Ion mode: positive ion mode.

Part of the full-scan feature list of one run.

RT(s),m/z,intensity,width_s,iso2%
791,395.071,6.1e0,3,-
792,291.610,1.1e1,3,-
792,144.983,1.0e1,10,-
793,158.963,2.9e1,6,-
793,101.072,1.6e1,15,-
793,114.016,1.1e1,4,-
793,546.385,9.1e0,4,-
793,417.250,5.4e1,5,-
793,435.256,4.3e1,22,-
793,143.965,3.9e1,5,-
793,545.394,1.0e1,5,-
794,917.523,2.6e1,4,-
794,987.525,8.5e0,9,-
794,137.968,7.1e0,7,-
795,537.199,4.0e1,8,-
795,300.981,1.6e1,5,-
795,100.015,1.4e1,13,-
795,125.974,1.1e1,7,-
795,491.271,3.5e1,5,-
795,304.981,2.1e1,5,-
795,506.258,1.8e1,6,-
795,581.237,9.8e0,4,-
796,918.522,1.6e1,14,-
796,570.462,1.6e1,7,-
796,541.195,4.2e1,6,-
796,966.545,2.6e1,7,-
796,493.170,1.4e1,5,-
796,138.983,8.1e0,3,-
797,290.614,4.1e1,5,-
797,534.171,8.1e0,3,-
797,140.998,3.4e1,9,-
797,537.188,2.9e1,9,-
797,113.968,2.2e1,13,-
797,492.283,1.7e1,4,-
797,482.414,1.3e1,5,-
797,145.955,1.1e1,5,-
798,290.610,4.9e1,4,-
798,143.963,4.1e1,4,-
798,141.985,3.0e1,5,-
798,457.236,2.1e1,2,-
798,117.961,9.5e0,6,-
798,917.522,4.5e1,8,-
799,965.550,5.4e1,5,-
799,536.188,2.4e1,8,-
799,113.015,2.2e1,3,-
799,533.379,7.1e0,2,-
799,271.102,2.9e1,10,-
799,526.419,1.9e1,4,-
799,512.238,1.2e1,4,-
799,269.100,1.0e1,5,-
800,482.421,1.8e1,4,-
800,918.541,1.5e1,4,-
800,488.372,9.1e0,6,-
800,448.261,4.4e1,11,-
800,158.968,2.7e1,6,-
800,263.242,2.6e1,8,-
801,540.197,3.4e1,5,-
801,141.965,3.1e1,6,-
801,115.965,2.2e1,3,-
801,336.330,1.9e1,4,-
801,947.527,1.3e1,5,-
801,541.193,4.6e1,5,-
802,443.334,1.5e1,5,-
802,292.119,1.0e1,5,-
802,269.106,8.1e0,5,-
802,313.275,2.4e1,10,-
802,457.244,2.2e1,2,-
802,526.445,1.8e1,4,-
802,145.961,1.3e1,4,-
803,578.206,2.9e1,7,-
803,491.177,2.0e1,5,-
803,967.562,1.2e1,7,-
803,111.119,8.1e0,9,-
803,509.291,2.5e1,8,-
803,153.966,9.1e0,8,-
804,143.962,4.0e1,17,-
804,511.238,1.8e1,5,-
804,474.275,1.1e1,4,-
804,128.952,1.0e1,11,-
805,184.987,4.7e1,5,-
805,115.969,2.4e1,11,-
805,966.539,2.4e1,3,-
805,304.977,2.0e1,5,-
805,473.272,1.8e1,4,-
805,542.200,1.5e1,3,-
806,100.012,1.6e1,8,-
806,100.964,6.1e0,4,-
807,271.098,2.8e1,4,-
807,138.974,9.4e0,5,-
807,263.237,1.9e1,5,-
807,149.952,9.6e0,3,-
808,965.534,3.9e1,16,-
808,241.887,1.9e1,7,-
808,165.992,1.7e1,8,-
808,531.386,1.3e1,4,-
808,302.984,5.4e1,3,-
808,140.999,3.2e1,10,-
808,154.973,1.5e1,5,-
809,290.614,4.3e1,18,-
809,271.605,1.0e1,5,-
809,125.974,7.1e0,5,-
809,489.194,7.0e0,5,-
809,101.074,1.9e1,14,-
809,639.137,1.7e1,9,-
809,142.993,1.1e1,4,-
809,101.511,8.1e0,7,-
810,223.994,2.2e1,12,-
810,336.326,2.1e1,3,-
810,529.398,1.7e1,4,-
810,111.119,1.1e1,5,-
810,449.257,7.5e0,4,-
810,541.192,4.2e1,5,-
810,244.890,1.1e1,5,-
810,128.953,9.1e0,2,-
811,448.268,3.7e1,6,-
811,421.366,1.5e1,4,-
812,484.279,2.2e1,5,-
812,538.208,1.9e1,5,-
812,582.230,8.8e0,5,-
812,115.966,2.3e1,11,-
812,418.243,1.6e1,7,-
813,101.011,8.1e0,4,-
813,443.343,2.6e1,16,-
813,113.962,1.5e1,7,-
813,291.123,1.0e1,3,-
813,102.126,9.1e0,8,-
813,528.320,8.1e0,2,-
814,110.019,2.4e1,14,-
814,263.239,1.6e1,4,-
814,918.549,8.1e0,5,-
814,540.190,3.0e1,9,-
814,282.914,8.1e0,6,-
815,141.001,3.4e1,4,-
815,128.952,1.2e1,6,-
815,491.184,1.5e1,3,-
815,117.960,1.1e1,4,-
816,537.198,2.5e1,5,-
816,291.112,1.3e1,6,-
816,156.996,9.2e0,4,-
816,243.889,2.7e1,5,-
816,101.013,1.4e1,4,-
817,291.613,1.5e1,9,-
817,182.970,3.3e1,8,-
817,140.997,3.2e1,6,-
817,435.249,2.3e1,2,-
817,509.296,1.7e1,5,-
817,534.300,1.1e1,3,-
817,591.100,7.1e0,5,-
818,115.970,3.0e1,8,-
818,338.287,2.3e1,7,-
818,125.968,7.7e0,9,-
818,114.017,9.1e0,6,-
819,466.269,4.9e1,11,-
819,143.965,4.6e1,6,-
819,965.557,2.9e1,10,-
819,542.201,1.6e1,6,-
819,579.204,1.4e1,4,-
819,101.508,1.1e1,12,-
819,277.224,2.4e1,4,-
819,435.258,1.9e1,7,-
819,1023.485,7.1e0,4,-
820,263.242,1.7e1,5,-
820,639.130,1.7e1,4,-
820,543.160,9.1e0,5,-
820,444.340,6.2e0,6,-
820,145.959,1.8e1,13,-
820,1021.413,7.8e0,3,-
821,270.102,5.1e1,8,-
821,141.987,3.3e1,8,-
821,113.964,2.2e1,5,-
821,245.229,9.1e0,3,-
821,514.319,7.1e0,3,-
821,102.127,7.1e0,4,-
822,417.246,5.4e1,6,-
822,182.967,3.8e1,13,-
822,540.202,3.0e1,6,-
822,271.102,2.9e1,10,-
822,158.968,2.4e1,3,-
822,144.990,1.4e1,3,-
822,537.195,2.7e1,8,-
822,399.324,1.8e1,4,-
822,422.384,1.1e1,7,-
823,524.381,5.1e1,12,-
823,517.373,9.1e0,6,-
823,541.199,3.4e1,6,-
823,484.286,1.5e1,4,-
823,333.140,1.3e1,6,-
824,302.986,4.1e1,4,-
824,524.372,4.6e1,5,-
824,531.382,1.1e1,3,-
824,149.020,7.1e0,6,-
825,111.521,4.3e1,3,-
825,263.237,1.8e1,3,-
825,473.351,1.5e1,6,-
825,702.551,6.2e0,4,-
826,512.419,1.2e1,4,-
826,556.455,1.0e1,5,-
826,110.022,2.5e1,14,-
826,277.214,1.3e1,4,-
826,364.343,1.3e1,6,-
